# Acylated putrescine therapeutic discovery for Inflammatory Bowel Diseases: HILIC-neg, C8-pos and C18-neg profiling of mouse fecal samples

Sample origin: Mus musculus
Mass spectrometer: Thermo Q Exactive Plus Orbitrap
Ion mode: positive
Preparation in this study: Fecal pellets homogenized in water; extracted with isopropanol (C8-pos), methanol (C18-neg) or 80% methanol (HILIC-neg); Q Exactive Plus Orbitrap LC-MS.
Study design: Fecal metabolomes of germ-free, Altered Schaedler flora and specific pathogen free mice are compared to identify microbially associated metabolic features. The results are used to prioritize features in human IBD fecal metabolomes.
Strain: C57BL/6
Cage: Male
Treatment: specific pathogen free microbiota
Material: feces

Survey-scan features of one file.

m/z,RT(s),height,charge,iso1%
676.531,575,3.9e5,1,49
704.617,575,1.7e6,1,49
628.588,575,1.3e6,-,-
612.576,575,6.6e5,1,38
720.613,576,9.9e5,1,46
698.630,576,7.0e5,1,45
629.591,577,5.6e5,1,20
635.502,577,7.3e5,1,42
650.645,577,5.7e5,1,49
341.305,577,4.9e5,1,23
520.509,578,8.0e5,-,-
489.467,578,5.4e5,-,-
511.449,579,1.5e6,1,36
597.566,579,5.8e5,1,23
580.603,579,5.2e5,1,44
610.578,579,5.5e5,-,-
596.562,579,1.4e6,-,-
830.709,579,6.7e5,1,52
266.284,579,5.1e5,1,20
724.646,579,4.6e5,1,61
746.628,580,8.4e5,1,52
626.591,580,4.8e5,1,44
852.691,580,8.3e5,1,50
640.625,580,6.8e5,1,45
662.607,581,6.5e5,1,47
802.853,581,4.7e5,1,16
676.622,581,1.3e6,1,47
913.237,581,3.6e5,3,155
654.640,582,1.7e6,1,48
494.494,582,5.4e5,1,39
620.598,582,4.8e5,1,41
600.572,583,8.0e5,1,43
612.575,583,1.0e6,1,39
722.607,583,3.7e5,1,46
860.719,583,3.6e5,1,54
604.603,584,3.7e5,1,51
644.596,584,1.3e6,1,45
567.457,584,7.3e5,1,44
536.438,584,4.3e5,-,-
622.614,584,1.4e6,1,47
813.568,585,8.4e5,1,61
652.625,585,6.2e5,1,42
666.640,585,8.4e5,1,48
674.606,585,6.1e5,1,47
688.622,585,5.9e5,1,51
654.604,585,4.9e5,1,48
686.607,586,6.4e5,1,49
622.578,587,3.7e5,-,-
664.625,587,7.0e5,1,44
670.612,587,1.3e6,1,47
648.630,587,9.8e5,1,46
627.533,587,7.7e5,1,37
718.633,587,4.5e5,1,46
648.573,587,6.0e5,1,43
696.652,587,4.1e5,1,54
704.618,588,4.0e5,1,50
746.607,588,3.7e5,1,47
596.598,588,8.0e5,1,43
734.628,588,7.4e5,1,49
751.564,588,4.5e5,1,55
682.637,588,3.9e5,1,48
712.648,589,4.1e5,1,47
573.522,589,3.6e5,1,45
775.564,590,7.9e5,1,53
784.625,590,5.4e5,1,59
624.629,590,1.1e6,1,51
770.609,590,4.0e5,1,50
646.612,590,9.2e5,1,40
951.266,591,2.0e6,1,26
951.934,591,1.1e6,-,-
957.610,591,3.7e5,-,-
575.481,592,2.1e6,1,41
951.600,592,1.8e6,1,15
584.541,592,9.5e5,1,40
532.509,592,4.4e5,1,36
714.640,592,7.1e5,1,53
719.595,592,5.6e5,1,52
950.931,592,1.1e6,-,-
520.509,592,8.7e5,-,-
672.562,592,6.0e5,-,-
957.276,592,5.4e5,-,-
558.525,592,4.3e5,1,41
676.622,592,3.5e5,-,-
654.640,593,4.1e5,1,47
746.629,593,4.1e5,1,55
671.559,593,1.3e6,-,-
666.604,593,1.1e6,1,46
644.596,593,9.0e5,1,40
650.645,593,3.8e5,1,51
896.717,594,4.7e5,1,53
874.735,594,5.5e5,1,59
720.648,595,1.3e6,1,41
684.629,595,9.0e5,1,47
487.449,595,5.5e5,1,37
698.666,595,1.8e6,1,45
529.439,595,9.4e5,1,44
740.655,596,5.5e5,1,51
656.582,596,4.7e5,-,-
664.624,596,4.2e5,-,-
745.611,596,3.8e5,-,-
604.603,596,3.8e5,-,-
688.622,597,1.4e6,1,49
658.611,597,4.8e5,1,40
835.645,597,3.5e5,1,61
546.525,597,2.1e6,1,41
666.640,597,1.6e6,1,49
551.481,597,6.8e5,1,39
636.629,597,5.7e5,1,61
680.656,597,5.2e5,1,45
648.629,597,4.9e5,1,53
702.638,597,4.3e5,1,45
685.413,598,5.1e5,1,46
669.441,598,4.1e5,1,43
607.566,598,1.3e6,1,41
652.661,598,8.9e5,1,43
710.668,599,5.3e5,1,57
726.662,600,9.5e5,1,49
732.648,600,4.3e5,1,65
748.643,600,1.3e6,1,55
540.469,601,6.7e5,-,-
571.488,601,6.7e5,-,-
541.475,601,5.5e5,-,-
656.619,601,4.5e5,1,58
341.305,601,4.2e5,1,23
539.460,602,3.8e5,-,-
823.642,602,7.7e5,1,53
638.645,602,6.7e5,1,45
629.548,602,6.1e5,1,41
828.651,602,4.8e5,1,64
660.627,602,4.0e5,1,50
818.688,603,5.4e5,1,59
631.564,603,4.8e5,-,-
856.703,604,8.8e5,1,63
534.525,604,5.3e5,1,38
861.658,604,1.6e6,1,55
744.593,604,7.0e5,1,43
668.655,604,6.4e5,1,48
749.548,604,5.3e5,1,52
726.637,604,4.1e5,1,45
731.595,604,3.6e5,1,57
768.666,604,3.5e5,1,66
682.671,605,1.5e6,1,50
636.629,605,1.4e6,1,45
761.221,605,1.0e6,1,51
704.653,605,1.0e6,1,45
658.611,605,4.6e5,1,47
648.630,606,1.1e6,1,43
670.612,606,3.8e5,1,45
584.562,607,5.4e5,1,41
712.682,607,1.6e6,1,47
734.664,607,1.2e6,1,48
650.645,608,1.2e6,1,47
672.627,608,1.1e6,1,44
628.603,608,6.1e5,1,47
620.577,608,1.1e6,1,53
505.498,608,6.5e5,1,39
680.656,608,3.6e5,1,42
536.541,608,6.1e5,1,36
694.671,608,5.3e5,1,50
831.522,608,4.0e5,3,126
527.480,609,1.6e6,1,36
573.544,609,6.0e5,1,13
673.575,609,4.5e5,1,47
716.653,609,4.4e5,1,52
668.619,609,3.8e5,1,51
577.497,609,8.8e5,1,50
648.608,609,4.6e5,1,57
572.541,610,1.3e6,-,-
538.454,610,5.8e5,-,-
654.622,611,6.0e5,1,39
624.629,611,3.8e5,1,48
732.648,612,3.5e5,1,50
710.667,612,3.9e5,1,50
832.703,612,1.8e6,1,57
536.438,612,2.0e6,1,48
535.430,612,5.0e5,-,-
397.383,612,4.7e5,-,-
515.480,614,1.5e6,1,37
493.498,614,1.4e6,1,37
569.472,614,1.0e6,1,45
531.514,614,6.4e5,1,43
562.556,615,1.2e6,1,40
524.541,615,7.1e5,1,38
712.659,615,3.7e5,1,46
543.493,616,1.8e6,1,44
694.634,616,5.0e5,1,46
699.590,617,5.7e5,1,53
674.642,617,1.8e6,1,44
718.668,617,1.3e6,1,52
749.548,619,2.0e6,1,58
727.566,619,1.1e6,1,56
653.563,619,1.9e6,1,51
758.608,619,8.9e5,1,55
662.623,619,5.8e5,1,55
912.765,619,5.0e5,1,65
863.675,619,6.8e5,1,52
917.721,619,5.6e5,-,-
858.719,619,4.6e5,1,61
574.556,620,4.7e5,1,41
694.671,620,4.2e5,1,50
918.724,621,3.6e5,1,35
536.541,621,1.3e6,1,37
664.661,621,1.2e6,1,45
686.643,621,1.1e6,1,50
541.496,621,4.4e5,1,31
744.629,622,3.7e5,1,54
910.750,623,4.1e5,1,55
893.720,626,1.2e6,1,65
659.595,626,6.5e5,1,45
637.613,626,4.8e5,1,52
584.467,627,9.4e5,-,-
524.540,627,9.1e5,-,-
888.765,627,1.4e6,1,61
688.658,627,5.8e5,1,51
576.550,627,2.1e6,1,46
583.464,627,2.1e6,-,-
567.490,627,1.4e6,1,48
666.676,627,1.2e6,1,48
835.599,627,1.0e6,1,59
463.430,627,6.6e5,1,38
327.304,627,4.9e5,1,26
828.686,628,1.7e6,1,60
817.611,628,5.3e5,1,62
694.671,628,4.1e5,1,58
690.582,628,7.7e5,1,52
395.367,628,4.5e5,1,35
812.656,628,4.4e5,1,71
664.660,629,2.1e6,1,51
1022.763,629,1.9e6,1,64
686.642,629,5.8e5,-,-
612.594,631,4.5e5,-,-
678.676,631,1.1e6,1,54
700.658,631,1.0e6,1,45
886.750,631,4.0e5,1,60
555.511,634,1.2e6,1,37
533.529,634,4.7e5,1,42
564.572,634,4.6e5,1,42
869.723,635,5.2e5,1,57
864.766,635,5.1e5,1,66
829.706,635,4.2e5,1,59
581.527,635,1.4e6,1,44
638.587,635,9.8e5,1,52
643.543,635,5.2e5,1,51
559.545,635,4.6e5,-,-
409.383,635,3.8e5,1,34
298.274,635,3.8e5,-,-
590.587,636,6.7e5,1,42
759.605,637,5.3e5,1,55
754.650,638,9.4e5,1,59
836.655,638,1.1e6,1,61
841.610,639,9.8e5,1,68
831.664,639,3.7e5,1,53
832.241,639,1.9e6,1,72
1058.761,639,4.0e5,1,67
666.582,640,8.7e5,1,45
538.556,640,3.8e5,-,-
722.666,640,3.8e5,1,56
727.623,640,4.8e5,1,50
700.658,641,8.0e5,1,47
895.737,641,6.5e5,1,56
890.781,641,5.9e5,1,64
551.425,643,6.6e5,1,42
917.722,643,3.7e5,1,62
912.766,644,5.7e5,1,62
826.671,645,1.3e6,1,63
833.584,645,7.8e5,1,56
712.661,648,4.0e5,1,53
687.627,650,3.5e5,-,-
397.383,650,4.9e5,1,33
715.600,651,5.5e5,1,52
766.650,652,5.6e5,1,59
771.605,652,5.5e5,-,-
552.572,652,4.9e5,1,38
808.776,652,4.6e5,1,59
830.758,652,6.0e5,1,60
706.707,653,3.8e5,1,49
640.603,653,6.6e5,1,45
583.543,653,4.7e5,1,43
645.558,653,4.4e5,1,44
773.621,658,2.0e6,1,55
789.595,658,5.0e5,1,57
782.681,658,3.6e5,1,60
841.610,659,2.1e6,1,59
716.670,659,7.1e5,-,-
578.587,660,6.7e5,-,-
836.655,660,2.1e6,1,77
535.378,660,4.4e5,1,36
603.441,660,3.5e5,1,57
853.681,661,8.0e5,1,86
713.551,661,4.3e5,1,60
399.252,661,4.2e5,1,31
645.488,661,4.2e5,1,49
717.674,661,3.7e5,-,-
425.305,661,3.7e5,1,30
840.603,661,4.2e5,-,-
467.316,661,4.0e5,1,30
897.694,663,9.8e5,1,65
882.734,666,1.2e6,1,60
887.689,666,1.1e6,1,62
857.584,666,4.8e5,1,62
711.605,668,2.0e6,1,51
409.383,668,1.3e6,1,30
720.665,668,4.6e5,1,58
873.695,671,6.1e5,1,62
906.260,671,1.1e6,1,85
868.739,671,8.9e5,1,63
915.684,675,1.8e6,1,64
330.337,675,6.6e5,1,22
829.708,676,4.4e5,1,71
710.645,677,3.9e5,1,53
768.708,677,6.4e5,1,59
397.383,677,3.7e5,-,-
844.740,678,6.6e5,1,57
687.605,678,4.2e5,1,60
856.740,678,3.7e5,1,62
849.695,678,4.2e5,1,54
847.658,681,3.5e5,1,66
720.665,682,4.8e5,1,53
711.605,682,1.4e6,1,52
713.621,683,8.6e5,-,-
606.619,683,6.3e5,1,39
409.383,684,1.4e6,1,33
891.684,684,9.7e5,1,61
884.771,684,1.4e6,1,62
714.624,684,4.6e5,1,28
787.579,685,5.4e5,1,65
780.666,685,1.1e6,1,62
782.723,685,6.9e5,1,65
820.739,687,3.7e5,1,59
784.733,687,7.5e5,1,60
858.755,687,6.6e5,1,67
913.795,689,3.8e5,-,-
676.603,692,3.7e5,1,56
851.710,692,9.4e5,1,58
369.352,692,4.6e5,1,33
846.755,692,1.9e6,1,63
664.603,692,9.7e5,1,38
669.558,692,5.1e5,1,58
696.665,693,1.0e6,1,52
703.579,693,3.7e5,1,61
884.772,693,5.6e5,1,62
801.694,694,4.3e5,1,58
796.739,695,1.3e6,1,57
883.728,696,5.7e5,-,-
895.740,697,8.2e5,-,-
710.672,697,4.5e5,-,-
886.676,697,1.7e6,1,33
863.691,697,1.6e6,1,63
894.734,698,1.0e6,-,-
842.702,698,2.0e6,1,62
709.668,698,1.9e6,-,-
825.675,698,1.5e6,1,59
690.618,698,1.0e6,1,55
722.680,698,4.5e5,1,57
847.657,698,2.1e6,1,59
713.620,698,1.1e6,1,57
431.352,698,5.0e5,1,35
856.717,699,4.2e5,1,65
683.574,699,8.1e5,1,58
695.573,699,5.2e5,1,54
658.650,699,4.4e5,-,-
704.634,700,9.4e5,1,60
980.278,700,9.0e5,1,89
381.351,700,7.5e5,-,-
709.589,700,4.0e5,1,61
802.764,701,5.1e5,1,67
860.770,701,4.6e5,1,63
679.622,702,9.5e5,-,-
678.618,702,1.8e6,-,-
383.367,703,4.5e5,1,34
862.786,705,1.4e6,1,58
810.755,705,1.0e6,1,45
634.650,705,1.3e6,1,46
869.700,705,6.8e5,1,58
924.801,706,7.1e5,1,67
886.787,706,9.0e5,-,-
682.649,706,4.9e5,1,50
891.742,706,3.8e5,1,59
687.548,708,4.0e5,1,52
681.638,708,5.8e5,-,-
304.285,710,4.6e5,-,-
895.715,711,1.6e6,1,60
882.734,711,7.5e5,1,72
718.650,712,5.4e5,1,66
676.611,712,3.6e5,1,30
723.605,712,3.5e5,1,56
710.681,713,1.0e6,1,45
675.607,713,6.8e5,-,-
713.563,713,6.1e5,1,51
297.257,713,3.6e5,-,-
824.770,714,1.9e6,1,54
397.383,714,1.4e6,1,32
829.726,714,5.0e5,1,62
862.786,714,3.7e5,-,-
715.636,714,3.7e5,1,52
804.781,714,3.7e5,-,-
908.766,715,5.4e5,-,-
921.730,716,1.5e6,1,63
720.665,716,1.4e6,1,56
904.814,716,3.7e5,-,-
